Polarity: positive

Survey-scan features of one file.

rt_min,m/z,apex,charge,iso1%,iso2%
14.29,261.224,2.4e1,-,-,-
14.29,291.193,2.2e1,-,-,-
14.29,1478.851,2.0e1,-,-,-
14.30,317.212,5.9e1,-,-,-
14.30,377.262,2.8e1,-,-,-
14.31,565.406,7.7e1,-,-,-
14.31,383.253,7.2e1,-,-,-
14.31,597.396,6.1e1,-,-,-
14.31,619.442,4.3e1,-,-,-
14.31,245.228,3.9e1,-,-,-
14.31,365.245,3.8e1,-,-,-
14.31,167.109,3.6e1,-,-,-
14.31,563.387,3.5e1,-,-,-
14.31,655.402,3.4e1,-,-,-
14.31,299.200,2.4e1,-,-,-
14.31,839.496,2.0e1,-,-,-
14.32,573.396,8.7e1,1,51,-
14.32,383.259,6.9e1,-,-,-
14.32,598.406,4.8e1,-,-,-
14.32,233.153,2.6e1,-,-,-
14.32,645.431,2.0e1,-,-,-
14.32,573.391,8.4e1,1,53,-
14.32,115.963,2.8e1,-,-,-
14.33,140.995,4.3e1,-,-,-
14.33,142.992,2.1e1,-,-,-
14.34,184.987,6.1e1,-,-,-
14.34,101.072,2.8e1,-,-,-
14.34,550.429,2.3e1,-,-,-
14.36,141.984,4.2e1,-,-,-
14.37,466.429,2.7e1,-,-,-
14.38,143.961,5.9e1,-,-,-
14.38,100.011,1.9e1,-,-,-
14.38,326.304,2.8e1,-,-,-
14.38,284.912,1.9e1,-,-,-
14.39,613.226,2.5e1,-,-,-
14.40,641.125,2.0e1,-,-,-
14.41,578.194,2.6e1,-,-,-
14.41,145.956,2.3e1,-,-,-
14.42,223.990,2.1e1,-,-,-
14.43,433.228,1.9e1,-,-,-
14.43,182.964,3.0e1,-,-,-
14.43,536.188,2.2e1,-,-,-
14.44,142.989,2.2e1,-,-,-
14.45,337.278,2.3e1,-,-,-
14.45,302.982,2.2e1,-,-,-
14.45,599.411,2.0e1,-,-,-
14.48,537.192,2.6e1,-,-,-
14.49,987.510,6.9e1,-,-,-
14.49,467.271,5.2e1,-,-,-
14.50,578.561,2.0e1,-,-,-
14.51,988.529,3.4e1,-,-,-
14.51,641.116,3.0e1,-,-,-
14.51,186.981,2.9e1,-,-,-
14.51,291.607,2.9e1,-,-,-
14.52,527.239,3.5e1,-,-,-
14.52,685.119,3.3e1,-,-,-
14.52,284.916,2.4e1,-,-,-
14.53,966.539,6.8e1,1,50,-
14.53,184.985,5.0e1,-,-,-
14.53,503.229,3.2e1,-,-,-
14.53,511.728,3.1e1,-,-,-
14.54,270.598,5.2e1,-,-,-
14.54,140.994,3.4e1,-,-,-
14.54,528.328,3.1e1,-,-,-
14.54,685.128,2.9e1,-,-,-
14.54,536.194,2.6e1,-,-,-
14.54,765.468,2.4e1,-,-,-
14.54,145.953,2.3e1,-,-,-
14.54,608.609,2.2e1,-,-,-
14.54,433.237,3.6e1,-,-,-
14.54,578.200,3.4e1,-,-,-
14.55,494.476,2.0e1,-,-,-
14.57,290.608,5.6e1,2,35,-
14.57,512.723,2.8e1,-,-,-
14.57,269.092,2.1e1,-,-,-
14.58,312.262,8.1e1,-,-,-
14.58,988.518,6.6e1,-,-,-
14.58,493.217,2.1e1,-,-,-
14.58,1044.448,2.0e1,-,-,-
14.59,272.096,1.9e1,-,-,-
14.60,503.221,3.4e1,-,-,-
14.60,536.183,2.8e1,-,-,-
14.60,687.119,2.3e1,-,-,-
14.60,1503.725,1.9e1,-,-,-
14.60,449.262,7.3e1,-,-,-
14.60,511.226,5.4e1,-,-,-
14.60,639.123,5.1e1,-,-,-
14.60,613.217,2.2e1,-,-,-
14.60,1010.516,2.1e1,-,-,-
14.61,257.269,8.1e1,-,-,-
14.61,502.218,4.5e1,2,64,-
14.61,141.987,3.4e1,-,-,-
14.61,508.271,2.2e1,-,-,-
14.61,540.700,2.1e1,-,-,-
14.62,302.976,4.8e1,-,-,-
14.62,539.685,2.2e1,-,-,-
14.62,781.311,2.2e1,-,-,-
14.62,115.963,2.1e1,-,-,-
14.63,578.191,4.4e1,-,-,-
14.63,537.190,4.0e1,-,-,-
